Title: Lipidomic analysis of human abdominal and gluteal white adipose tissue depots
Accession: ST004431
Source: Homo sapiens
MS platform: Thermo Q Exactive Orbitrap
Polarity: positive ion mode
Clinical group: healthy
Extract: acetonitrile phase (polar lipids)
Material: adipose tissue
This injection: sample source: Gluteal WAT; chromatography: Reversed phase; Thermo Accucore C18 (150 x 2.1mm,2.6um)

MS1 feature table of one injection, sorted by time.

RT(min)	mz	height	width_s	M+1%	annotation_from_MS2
1.21	684.4905	1.2e6	16	39
1.21	312.1598	1.0e6	8	-
1.21	269.2116	6.8e5	22	19
1.25	425.3171	6.8e7	11	30	C27H41N2O2+
1.25	272.2589	4.8e6	16	18	C16H34NO2+
1.25	596.4380	1.7e6	24	34
1.25	640.4641	1.6e6	22	35
1.30	290.2694	1.1e7	16	18	C16H36NO3+
1.30	552.4118	1.5e6	22	35	C28H58NO9+
1.30	307.2484	6.6e5	11	-	C16H35O5+
1.34	508.3856	1.4e6	30	28	C26H54NO8+
1.34	464.3594	1.0e6	203	27
1.34	392.3531	5.9e5	13	-
1.39	304.3006	1.4e6	13	22	C21H38N [M]+
1.39	420.3329	6.9e5	35	23
1.39	327.0787	6.0e5	11	-
1.43	320.2076	1.1e6	8	-
1.52	294.2072	1.4e7	11	19	C17H28NO3+
1.52	322.2384	9.7e6	11	21
1.52	277.1806	1.7e6	11	-
1.52	365.1369	1.5e6	11	20
1.52	388.2128	1.1e6	8	-
1.52	315.1365	6.5e5	13	-
1.56	343.1549	6.1e5	11	-	C20H23O5+
1.65	267.1962	6.3e5	13	20	C16H27O3+
1.70	358.2020	8.5e6	8	23	C21H28NO4+
1.70	335.1260	7.3e6	8	20
1.70	313.1441	7.3e6	8	20
1.70	351.1001	4.5e6	8	21
1.70	288.2541	1.3e6	11	-	Lauryl diethanolamide, C16H33NO3 [M+H]+
1.70	256.3005	7.3e5	11	17
1.74	672.3873	1.2e6	8	-
1.74	677.3425	6.8e5	8	-
1.83	258.2799	7.4e5	11	-
1.83	608.3920	7.2e5	11	-
1.87	301.1417	1.3e7	11	17
1.87	279.1598	7.1e6	11	18	C16H23O4+
1.87	267.1727	3.4e6	11	14	C12H28O4P+
1.87	324.2176	3.2e6	11	19	C18H30NO4+
1.87	317.1157	1.7e6	11	-
1.92	399.2517	1.9e6	8	21
1.96	300.2905	9.4e5	13	18	C18H38NO2+
2.23	778.4506	1.2e6	11	43
2.23	678.4807	9.3e5	11	35
2.23	494.3257	7.2e5	13	25
2.23	783.4066	6.0e5	11	47
2.27	634.4542	1.7e6	11	37	C33H64NO10+
2.32	590.4278	2.1e6	13	37
2.36	544.3414	1.3e6	19	32	LPC 20:4, C28H50NO7P [M+H]+
2.36	425.2157	9.3e5	11	25
2.36	403.2337	7.7e5	11	-
2.41	546.4015	2.4e6	11	33	C29H56NO8+
2.41	258.2434	7.9e5	11	14	C15H32NO2+
2.45	502.3751	2.9e6	13	31
2.50	520.3412	3.2e6	13	28	LPC 18:2, C26H50NO7P [M+H]+
2.50	502.2943	9.0e5	13	27
2.50	688.5221	7.6e5	13	40
2.50	368.2803	7.0e5	11	-
2.54	458.3487	2.6e6	11	25
2.58	398.2335	3.3e6	11	26
2.58	414.3223	1.8e6	11	26	C23H44NO5+
2.58	644.4958	1.1e6	13	37
2.63	330.3372	2.8e6	11	22	C20H44NO2+
2.63	600.4696	1.5e6	13	34
2.67	370.2960	1.0e6	11	24	C21H40NO4+
2.67	343.2039	9.6e5	8	-	C18H32O4P+
2.67	396.3118	6.9e5	11	22
2.67	410.2910	6.4e5	13	26
2.72	556.4434	1.8e6	13	30
2.72	398.3274	1.6e6	13	25
2.76	512.4170	1.8e6	13	32	C26H58NO8+
2.81	746.4602	7.5e6	11	44
2.81	751.4158	5.2e6	11	48
2.81	774.4912	2.2e6	11	44
2.81	767.3881	1.5e6	16	44
2.85	468.3906	2.5e6	11	26
2.85	286.3110	6.9e5	11	-
2.94	424.3641	4.1e6	13	24	C22H50NO6+
2.94	400.3430	8.6e5	11	25	C23H46NO4+
2.98	730.4654	1.5e7	11	47
2.98	735.4204	7.4e6	11	43
2.98	751.3932	4.3e6	11	42
2.98	758.4961	3.9e6	11	47
2.98	746.5638	8.2e5	13	42
2.98	372.3480	6.5e5	11	-	C22H46NO3+
3.03	702.5378	1.2e6	16	37	C35H76NO12+
3.07	426.3585	6.3e5	11	30	CAR 18:1, C25H47NO4 [M+H]+
3.12	658.5115	1.7e6	16	40	C33H72NO11+
3.16	530.3487	2.2e7	11	35
3.16	502.3174	1.8e7	11	33	C29H44NO6+
3.16	485.2909	1.1e7	11	31	C29H41O6+
3.16	507.2728	3.2e6	11	34
3.16	556.3451	2.9e6	11	35
3.16	523.2470	2.6e6	11	32
3.16	614.4849	2.1e6	16	34
3.16	516.3333	1.4e6	11	-
3.16	528.3140	1.2e6	11	-
3.16	337.2014	6.3e5	8	-	C19H29O5+
3.25	496.3409	1.1e7	14	27	LPC 16:0, C24H50NO7P [M+H]+
3.25	570.4586	2.6e6	16	31	C29H64NO9+
3.25	380.3378	1.1e6	11	22
3.25	399.3953	8.7e5	8	25
3.30	383.2048	5.1e6	147	-
3.30	336.3265	1.7e6	11	22
3.30	376.3191	1.5e6	8	-
3.35	529.4002	2.4e7	13	29	C32H53N2O4+
3.35	526.4323	3.4e6	16	30
3.35	528.3942	1.5e6	13	-
3.35	551.3824	8.3e5	16	27
3.39	717.4086	1.5e7	8	44
3.39	352.3211	8.9e6	11	24
3.39	740.4832	7.0e6	8	47
3.39	733.3818	5.5e6	8	46
3.39	482.4057	4.7e6	16	28
3.39	522.3562	3.7e6	13	26	LPC 18:1, C26H52NO7P [M+H]+
3.39	374.3032	2.3e6	8	-
3.39	397.3792	2.0e6	13	-
3.39	350.3270	1.4e6	51	27
3.39	372.3475	9.5e5	16	28	C22H46NO3+
3.39	333.3004	8.6e5	54	-
3.39	319.2845	8.6e5	11	-	Triethylene Glycol Monododecyl Ether, C18H38O4 [M+H]+
3.39	336.3110	8.1e5	16	-
3.39	430.3897	8.0e5	11	-	C25H52NO4+
3.43	712.4547	5.9e7	11	45
3.43	714.4043	1.1e7	8	43
3.43	259.1692	7.8e6	11	19
3.43	714.4186	7.7e6	8	-
3.43	714.5542	3.6e6	8	-
3.43	325.1395	1.1e6	8	-
3.43	756.5190	1.0e6	11	58
3.43	787.4113	1.0e6	11	-
3.43	719.4767	1.0e6	11	-
3.43	804.4028	1.0e6	8	-
3.43	814.5198	8.4e5	8	-
3.43	602.3447	7.9e5	8	-
3.43	742.4307	6.9e5	11	-
3.43	836.5038	6.1e5	11	65
3.43	839.3725	6.0e5	11	61
3.48	714.4697	1.4e9	8	45
3.48	719.4239	1.6e8	11	43
3.48	742.4999	1.3e8	11	46
3.48	735.3978	6.1e7	16	46
3.48	473.1925	1.9e7	8	29
3.48	307.1290	1.7e7	11	14
3.48	728.4840	1.2e7	11	48
3.48	529.2551	8.5e6	8	26
3.48	438.3795	7.7e6	16	25
3.48	585.3175	7.5e6	8	27
3.48	378.2495	1.2e6	248	31
3.48	363.1911	1.1e6	11	-
3.48	362.2262	1.1e6	232	23
3.48	641.3808	1.0e6	8	-
3.48	741.4031	9.6e5	11	70
3.48	755.4957	8.9e5	11	-
3.48	487.3531	8.8e5	11	33
3.48	777.3837	6.8e5	11	-
3.52	674.4639	2.6e6	8	-
3.52	480.3095	7.0e5	11	-	LPE 18:1, C23H46NO7P [M+H]+
3.57	730.4636	1.4e6	11	50
3.61	394.3534	2.0e6	16	20	C21H48NO5+
3.61	654.3331	8.7e5	72	32
3.61	672.5271	6.3e5	19	42
3.66	315.2536	6.9e5	11	-	Dibutyl sebacate, C18H34O4 [M+H]+
3.70	309.3270	1.1e6	11	19
3.70	628.5009	1.0e6	16	32	C32H70NO10+
3.75	485.3613	7.9e6	8	33
3.75	427.3582	4.6e6	8	33
3.75	480.3462	2.0e6	14	25	C24H51NO6P+
3.75	508.4373	2.0e6	8	37
3.75	445.3687	1.9e6	8	31	C29H49O3+
3.75	501.3354	9.0e5	8	33
3.75	464.3862	6.0e5	8	-
3.79	430.3902	2.2e6	13	28	C25H52NO4+
3.79	584.4746	1.3e6	16	33
3.83	440.4108	9.2e6	11	30	C27H54NO3+
3.83	716.4493	8.3e5	11	-
3.88	358.3686	3.1e6	11	24	C22H48NO2+
3.88	540.4483	1.5e6	16	34
3.93	466.4266	1.2e6	11	34	C29H56NO3+
3.93	438.2990	8.8e5	11	-	C21H45NO6P+
3.97	404.3018	1.6e7	11	23
3.97	409.2568	7.9e6	11	23
3.97	432.3330	5.7e6	11	27
3.97	271.1909	3.3e6	11	16	C15H27O4+
3.97	425.2309	3.0e6	8	23
3.97	496.4220	2.4e6	16	28
4.06	452.3957	4.1e6	19	27
4.10	515.2913	3.5e6	11	26
4.10	314.3423	8.3e5	11	-
4.10	263.0087	6.5e5	11	-
4.19	300.2905	2.2e6	11	19	NAE 16:0, C18H37NO2 [M+H]+
4.19	408.3694	1.2e6	21	25
4.19	384.2082	1.0e6	374	-
4.24	400.3797	6.8e5	11	-	C24H50NO3+
4.24	583.4160	6.4e5	11	42	C40H55O3+
4.28	430.3903	1.9e6	13	24	C25H52NO4+
4.32	554.1777	8.4e5	11	47
4.37	383.2048	5.3e6	374	-
4.41	515.2913	4.6e6	11	25
4.41	532.3180	1.1e6	11	-
